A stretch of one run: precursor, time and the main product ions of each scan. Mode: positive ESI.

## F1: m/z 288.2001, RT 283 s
strong (>30%): 175.0642 288.1967
medium (5-30%): 147.0670 159.0678 176.0690 188.0706 286.1896
weak (<5%): 130.0664 146.0612 162.0558 172.0757 174.0565 186.0561 189.0770

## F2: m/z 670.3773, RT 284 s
strong (>30%): 129.0581 171.0650 173.0107 203.0246 315.0993 381.2675 382.2629 409.1672 503.2509 527.3156 537.2313
medium (5-30%): 111.0476 245.0355 263.0408

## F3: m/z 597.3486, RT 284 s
strong (>30%): 298.2130 299.2208
medium (5-30%): 184.0748 221.0373 263.1212 284.1909 296.2033 297.2090 312.1943 313.1863 314.2067 315.2176 391.1532 409.1669

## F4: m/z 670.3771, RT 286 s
strong (>30%): 169.0525 245.0327 315.1069 381.2608 503.2441 527.3166 561.2994
medium (5-30%): 207.0210 209.0832 211.1308 263.0373 391.1606 409.1749 537.2220

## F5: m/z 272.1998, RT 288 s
strong (>30%): 159.0693 270.1844 272.1996
medium (5-30%): 147.0653 160.0724 172.0787 173.0780 175.0614 184.0756 185.0816 186.0601 188.0670
weak (<5%): 158.0566 176.0661

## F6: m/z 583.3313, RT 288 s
strong (>30%): 296.2029 298.2174 314.2139
medium (5-30%): 201.1055 261.1762 270.1888 270.2674 272.1943 287.1208 297.2019 307.1032 312.1996 349.1086 437.1333

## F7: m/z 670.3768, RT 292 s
strong (>30%): 315.1045 381.2575 503.2482
medium (5-30%): 71.0490 85.0305 153.1311 185.0184 211.1310 263.0417 305.1343 317.1323 331.1393 409.1731 537.2300

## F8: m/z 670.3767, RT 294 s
strong (>30%): 85.0273 129.0562 245.0338 263.0454 315.1033 381.2615 409.1699 503.2428 527.3242
medium (5-30%): 185.0110 203.0265 305.1238 317.1226 561.2946

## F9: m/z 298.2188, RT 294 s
strong (>30%): 298.2165
medium (5-30%): 159.0681 160.0709 172.0748 173.0806 175.0612 184.0761 185.0836 296.2013
weak (<5%): 186.0879 197.0790 198.0931 199.0978 210.0944

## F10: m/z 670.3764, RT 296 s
strong (>30%): 166.9974 171.0655 171.1355 211.1297 245.0309 263.1213 315.1064 381.2645 391.1602 503.2431 527.3196 537.2213
medium (5-30%): 85.0290 410.1707

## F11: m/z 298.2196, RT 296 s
strong (>30%): 159.0688 184.0759 298.2163
medium (5-30%): 172.0767 173.0809 185.0816 186.0888 198.0930 296.2014
weak (<5%): 160.0732 168.0797 183.0697 200.1072 211.0963

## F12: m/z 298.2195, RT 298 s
strong (>30%): 159.0677 184.0752 298.2169
medium (5-30%): 172.0758 173.0841 185.0823 198.0904 210.0904 296.1993
weak (<5%): 158.0585 160.0692 168.0820 183.0707 186.0875

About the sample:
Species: Pseudomonas aeruginosa
Acquired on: microTOF LC
Sample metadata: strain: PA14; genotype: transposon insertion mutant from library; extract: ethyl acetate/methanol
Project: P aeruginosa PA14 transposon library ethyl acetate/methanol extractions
